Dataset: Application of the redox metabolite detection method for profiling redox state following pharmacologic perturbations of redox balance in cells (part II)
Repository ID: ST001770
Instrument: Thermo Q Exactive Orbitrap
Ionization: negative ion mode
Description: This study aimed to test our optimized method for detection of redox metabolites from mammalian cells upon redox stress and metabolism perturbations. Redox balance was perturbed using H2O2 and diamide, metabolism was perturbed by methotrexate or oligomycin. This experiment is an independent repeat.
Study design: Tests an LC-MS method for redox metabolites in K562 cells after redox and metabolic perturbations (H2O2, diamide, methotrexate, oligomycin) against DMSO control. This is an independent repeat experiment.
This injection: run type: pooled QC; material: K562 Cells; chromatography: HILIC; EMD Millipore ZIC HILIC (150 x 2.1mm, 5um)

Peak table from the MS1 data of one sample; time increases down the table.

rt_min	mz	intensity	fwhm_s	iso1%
1.76	279.233	5.1e5	11	-
1.76	267.233	2.4e5	14	-
1.76	426.987	1.8e5	8	-
1.78	423.027	8.5e5	8	-
1.78	764.569	6.5e5	30	-
1.78	806.596	6.3e5	43	60
1.78	761.551	4.8e5	21	-
1.78	764.517	4.8e5	6	-
1.78	843.564	4.4e5	17	-
1.78	849.611	4.0e5	58	-
1.78	292.999	3.5e5	11	-
1.78	337.013	2.7e5	7	-
1.78	388.156	2.6e5	11	-
1.78	293.143	2.5e5	9	-
1.78	715.515	2.5e5	13	-
1.78	688.496	2.4e5	16	-
1.78	235.170	2.3e5	8	-
1.78	238.128	2.2e5	9	-
1.78	369.981	2.1e5	5	-
1.78	227.016	1.9e5	11	-
1.78	646.617	1.7e5	8	-
1.78	288.016	1.6e5	6	-
1.78	281.124	1.5e5	10	-
1.80	276.988	6.6e5	10	-
1.80	305.019	5.7e5	7	-
1.80	407.166	2.0e5	9	-
1.80	481.038	1.4e5	11	-
1.81	440.953	8.9e5	11	21
1.81	180.013	8.9e5	13	-
1.81	275.979	8.5e5	8	-
1.81	239.060	5.9e5	11	-
1.81	291.124	5.4e5	11	35
1.81	224.002	5.4e5	7	-
1.81	522.283	3.9e5	13	-
1.81	259.985	3.6e5	8	-
1.81	209.987	3.6e5	11	-
1.81	294.180	3.3e5	5	-
1.81	798.254	3.0e5	8	-
1.81	269.212	3.0e5	5	-
1.81	645.452	2.9e5	17	-
1.81	382.998	2.8e5	6	-
1.81	105.751	2.6e5	8	-
1.81	123.999	2.4e5	11	-
1.81	334.983	2.0e5	9	-
1.81	94.753	2.0e5	8	-
1.81	289.024	2.0e5	8	-
1.81	213.186	2.0e5	8	-
1.81	616.474	1.8e5	29	-
1.81	244.998	1.8e5	7	-
1.81	293.645	1.7e5	11	-
1.81	256.998	1.7e5	4	-
1.81	672.499	1.5e5	16	-
1.81	614.458	1.5e5	8	-
1.81	323.082	1.4e5	4	-
1.83	317.990	9.8e5	8	-
1.83	334.994	7.9e5	8	-
1.83	290.991	5.4e5	8	-
1.83	599.321	1.5e5	17	-
1.83	335.223	6.3e4	8	-
1.85	584.358	1.0e6	13	31
1.85	818.973	9.8e5	8	-
1.85	274.000	9.1e5	8	-
1.85	260.992	8.0e5	13	22
1.85	716.527	5.4e5	43	-
1.85	271.228	5.2e5	13	-
1.85	480.311	4.5e5	16	36
1.85	478.294	4.2e5	16	-
1.85	306.999	3.8e5	5	-
1.85	265.029	3.5e5	7	-
1.85	700.533	3.5e5	43	-
1.85	233.155	3.0e5	14	-
1.85	597.306	2.9e5	13	39
1.85	506.979	2.8e5	11	-
1.85	251.483	2.7e5	9	-
1.85	522.921	2.5e5	11	-
1.85	122.991	2.4e5	6	-
1.85	312.172	2.4e5	9	-
1.85	420.034	2.3e5	10	-
1.85	277.145	2.2e5	8	-
1.85	377.009	2.1e5	4	-
1.85	394.966	1.9e5	11	-
1.85	257.990	1.8e5	4	-
1.85	481.235	1.8e5	4	-
1.85	508.906	1.8e5	7	-
1.85	239.202	1.7e5	6	-
1.85	416.948	1.3e5	6	-
1.85	313.078	1.1e5	6	-
1.87	343.261	2.8e5	8	-
1.87	628.328	7.3e4	9	-
1.88	582.343	1.0e6	12	29
1.88	349.977	8.6e5	9	-
1.88	639.901	4.8e5	9	25
1.88	435.253	3.6e5	12	-
1.88	354.102	3.4e5	6	-
1.88	365.118	3.3e5	8	-
1.88	138.020	3.1e5	15	-
1.88	464.314	2.9e5	13	-
1.88	551.956	2.8e5	10	-
1.88	223.028	2.6e5	22	-
1.88	236.484	1.9e5	9	-
